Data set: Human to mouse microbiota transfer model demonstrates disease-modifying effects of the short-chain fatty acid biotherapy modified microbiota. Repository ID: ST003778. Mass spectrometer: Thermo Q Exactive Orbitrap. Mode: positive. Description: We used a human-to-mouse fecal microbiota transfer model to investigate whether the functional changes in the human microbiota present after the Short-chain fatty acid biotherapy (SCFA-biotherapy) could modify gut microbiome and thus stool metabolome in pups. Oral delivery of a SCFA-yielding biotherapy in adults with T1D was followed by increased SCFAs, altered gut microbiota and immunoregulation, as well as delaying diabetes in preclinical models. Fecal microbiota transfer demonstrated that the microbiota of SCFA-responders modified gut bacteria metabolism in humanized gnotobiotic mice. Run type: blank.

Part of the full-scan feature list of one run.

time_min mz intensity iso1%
3.85 316.3215 3.5e5 -
3.85 308.2435 3.1e5 -
3.85 170.1181 2.3e5 -
3.85 254.2117 2.1e5 -
3.85 107.0856 1.7e5 -
3.85 149.0143 1.7e5 -
3.85 251.1645 1.7e5 -
3.85 432.3884 1.5e5 -
3.85 195.0658 1.4e5 -
3.85 464.8826 1.3e5 -
3.87 272.2218 4.1e5 -
3.87 140.0821 2.9e5 -
3.87 242.2118 2.6e5 -
3.87 243.1595 2.1e5 -
3.87 342.2485 2.0e5 -
3.87 438.3783 1.8e5 -
3.87 317.2809 1.7e5 -
3.87 246.2065 1.6e5 -
3.87 216.1235 1.3e5 -
3.87 217.1806 1.3e5 -
3.87 111.0443 8.3e4 -
3.88 159.0584 2.0e5 -
3.88 409.3432 1.8e5 -
3.88 215.1647 1.7e5 -
3.88 252.9282 1.7e5 -
3.90 256.2275 3.1e5 -
3.90 183.1385 2.6e5 -
3.90 175.0971 2.3e5 -
3.90 309.2274 2.2e5 -
3.90 262.1440 1.2e5 -
3.90 153.1020 1.2e5 -
3.91 193.1592 3.4e5 -
3.91 224.1636 2.6e5 -
3.91 158.1474 2.1e5 -
3.91 222.1495 2.0e5 -
3.91 320.0920 1.9e5 -
3.91 679.4516 1.9e5 -
3.91 186.1859 1.9e5 -
3.91 100.1122 1.8e5 -
3.91 365.2072 1.6e5 -
3.91 175.1486 1.5e5 -
3.91 189.1488 1.4e5 -
3.91 92.0425 1.4e5 -
3.93 494.2851 2.5e5 -
3.93 233.1752 2.2e5 -
3.93 221.1395 1.6e5 -
3.93 258.1699 1.4e5 -
3.93 89.0710 1.2e5 -
3.93 208.1540 1.1e5 -
3.94 815.6995 2.7e5 -
3.94 197.1542 2.4e5 -
3.94 790.5593 2.0e5 -
3.94 128.9488 2.0e5 -
3.94 127.1120 2.0e5 -
3.94 268.1912 1.8e5 -
3.94 540.1630 1.5e5 -
3.96 392.2879 1.9e5 -
3.96 215.1842 1.5e5 -
3.97 101.0962 4.0e5 -
3.97 195.1386 2.9e5 -
3.97 304.2672 2.3e5 -
3.97 343.3070 2.1e5 -
3.97 117.0912 1.7e5 -
3.97 354.2429 1.6e5 -
3.97 256.0595 1.3e5 -
3.99 207.1257 4.0e5 -
3.99 258.2067 3.6e5 -
3.99 272.2347 2.2e5 -
3.99 193.1339 1.8e5 -
3.99 334.3321 1.7e5 -
3.99 216.1386 1.5e5 -
3.99 224.2162 1.4e5 -
4.00 101.0599 2.4e5 -
4.00 354.3372 2.3e5 -
4.00 252.1447 2.3e5 -
4.00 453.3116 2.2e5 -
4.00 278.2121 2.0e5 -
4.00 301.1416 1.6e5 -
4.00 310.2386 1.6e5 -
4.00 380.9002 1.6e5 -
4.00 107.9669 1.4e5 -
4.02 274.2017 3.0e5 -
4.02 208.1911 3.0e5 -
4.02 298.2376 1.8e5 -
4.02 115.0755 1.5e5 -
4.02 210.1677 1.3e5 -
4.04 710.5184 1.8e5 -
4.04 251.1652 1.5e5 -
4.04 116.1072 1.4e5 -
4.04 332.2624 1.2e5 -
4.04 144.0660 1.1e5 -
4.05 316.2852 1.9e5 -
4.05 199.1797 1.7e5 -
4.05 149.0145 1.7e5 -
4.05 296.0518 1.3e5 -
4.05 111.0806 1.1e5 -
4.07 142.0866 2.4e5 -
4.07 259.2387 2.1e5 -
4.07 151.1485 2.1e5 -
4.07 235.1548 1.3e5 -
